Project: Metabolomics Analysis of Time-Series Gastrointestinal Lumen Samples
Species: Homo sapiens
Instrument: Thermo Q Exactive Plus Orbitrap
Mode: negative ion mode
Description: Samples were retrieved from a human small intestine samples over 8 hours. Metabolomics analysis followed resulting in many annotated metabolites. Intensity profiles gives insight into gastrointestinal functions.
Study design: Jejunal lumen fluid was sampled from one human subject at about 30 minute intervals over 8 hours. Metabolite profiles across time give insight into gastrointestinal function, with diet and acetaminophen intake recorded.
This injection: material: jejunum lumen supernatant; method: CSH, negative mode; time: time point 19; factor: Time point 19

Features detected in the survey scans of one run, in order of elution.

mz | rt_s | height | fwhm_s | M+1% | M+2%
288.030 | 360 | 6.9e4 | 3 | - | -
445.352 | 360 | 6.7e4 | 8 | - | -
230.048 | 360 | 1.8e5 | 5 | - | -
508.348 | 360 | 1.6e5 | 2 | - | -
137.026 | 360 | 1.5e5 | 8 | - | -
449.311 | 361 | 4.1e5 | 6 | - | -
605.477 | 361 | 2.6e5 | 4 | 53 | -
135.034 | 361 | 2.2e5 | 10 | - | -
594.528 | 361 | 1.4e5 | 2 | - | -
279.232 | 361 | 1.3e5 | 5 | - | -
298.129 | 361 | 2.3e5 | 4 | - | -
152.886 | 361 | 7.5e4 | 3 | - | -
419.318 | 361 | 2.9e5 | 6 | - | -
344.134 | 361 | 2.0e5 | 5 | - | -
304.209 | 361 | 1.9e5 | 3 | - | -
148.112 | 361 | 1.8e5 | 2 | - | -
619.460 | 361 | 9.8e4 | 4 | - | -
156.996 | 361 | 7.1e4 | 5 | - | -
465.324 | 361 | 6.6e4 | 4 | - | -
710.502 | 362 | 4.1e5 | 4 | - | -
433.334 | 362 | 4.1e5 | 6 | - | -
464.329 | 362 | 3.9e5 | 6 | - | -
152.635 | 362 | 2.3e5 | 4 | - | -
593.525 | 362 | 2.3e5 | 4 | - | -
316.103 | 362 | 1.8e5 | 5 | - | -
344.929 | 362 | 1.8e5 | 2 | - | -
394.261 | 362 | 1.7e5 | 3 | - | -
146.624 | 362 | 1.5e5 | 4 | - | -
152.639 | 362 | 9.4e4 | 4 | - | -
391.302 | 362 | 7.6e4 | 11 | - | -
626.534 | 362 | 7.3e4 | 3 | - | -
393.283 | 362 | 2.5e5 | 6 | - | -
634.551 | 362 | 1.6e5 | 3 | - | -
379.267 | 362 | 1.2e5 | 2 | - | -
496.889 | 362 | 7.5e4 | 12 | - | -
215.067 | 362 | 7.4e4 | 3 | - | -
242.984 | 362 | 7.3e4 | 9 | - | -
692.543 | 362 | 7.2e4 | 4 | - | -
500.915 | 362 | 6.5e4 | 5 | - | -
417.320 | 362 | 6.0e4 | 4 | - | -
624.519 | 362 | 2.0e5 | 4 | 34 | -
439.282 | 362 | 1.7e5 | 4 | - | -
577.413 | 362 | 1.6e5 | 3 | - | -
215.081 | 362 | 7.1e4 | 3 | - | -
533.405 | 362 | 7.1e4 | 3 | - | -
378.275 | 363 | 4.0e5 | 8 | - | -
492.360 | 363 | 3.4e5 | 5 | - | -
143.106 | 363 | 2.9e5 | 31 | - | -
711.504 | 363 | 2.3e5 | 2 | - | -
393.294 | 363 | 2.1e5 | 6 | - | -
126.091 | 363 | 7.2e4 | 9 | - | -
300.911 | 363 | 5.7e4 | 8 | - | -
173.117 | 363 | 5.6e4 | 2 | - | -
137.026 | 363 | 1.2e5 | 1 | - | -
450.313 | 363 | 6.2e4 | 7 | - | -
129.090 | 363 | 1.3e5 | 3 | - | -
211.066 | 363 | 7.4e4 | 5 | - | -
359.152 | 363 | 7.2e4 | 5 | - | -
287.993 | 363 | 6.1e4 | 10 | - | -
213.136 | 364 | 1.4e5 | 15 | - | -
143.023 | 364 | 6.4e4 | 17 | - | -
139.005 | 364 | 3.8e5 | 5 | - | -
426.932 | 364 | 1.6e5 | 6 | - | -
358.994 | 364 | 1.5e5 | 5 | - | -
269.248 | 364 | 1.2e5 | 8 | - | -
146.023 | 364 | 5.7e4 | 7 | - | -
434.337 | 365 | 1.0e5 | 9 | - | -
334.105 | 365 | 6.5e4 | 1 | - | -
129.054 | 365 | 6.1e4 | 3 | - | -
214.065 | 365 | 1.5e5 | 7 | - | -
220.019 | 366 | 1.3e5 | 3 | - | -
291.043 | 366 | 5.8e4 | 7 | - | -
197.047 | 366 | 1.7e5 | 12 | - | -
465.466 | 366 | 1.3e5 | 6 | - | -
213.020 | 367 | 1.6e5 | 29 | - | -
140.985 | 367 | 1.0e5 | 3 | - | -
116.024 | 367 | 9.5e4 | 8 | - | -
215.080 | 367 | 7.6e4 | 5 | - | -
418.966 | 367 | 5.6e4 | 8 | - | -
501.430 | 367 | 1.8e5 | 3 | - | -
146.964 | 367 | 1.0e5 | 6 | - | -
264.016 | 367 | 5.6e4 | 6 | - | -
171.138 | 368 | 1.7e5 | 4 | - | -
143.020 | 368 | 1.2e5 | 2 | - | -
212.055 | 369 | 3.8e5 | 4 | - | -
135.034 | 369 | 1.9e5 | 2 | - | -
163.111 | 369 | 2.0e5 | 65 | - | -
212.100 | 370 | 1.7e5 | 7 | - | -
279.232 | 370 | 1.0e5 | 5 | - | -
297.152 | 370 | 1.0e5 | 4 | - | -
394.286 | 370 | 6.1e4 | 2 | - | -
130.950 | 370 | 5.7e4 | 4 | - | -
496.889 | 370 | 5.6e4 | 7 | - | -
446.222 | 370 | 5.6e4 | 3 | - | -
213.015 | 371 | 5.9e4 | 7 | - | -
146.023 | 371 | 5.7e4 | 3 | - | -
118.968 | 371 | 5.6e4 | 12 | - | -
201.024 | 372 | 1.1e5 | 7 | - | -
240.945 | 372 | 1.1e5 | 9 | - | -
116.971 | 372 | 2.0e5 | 8 | - | -
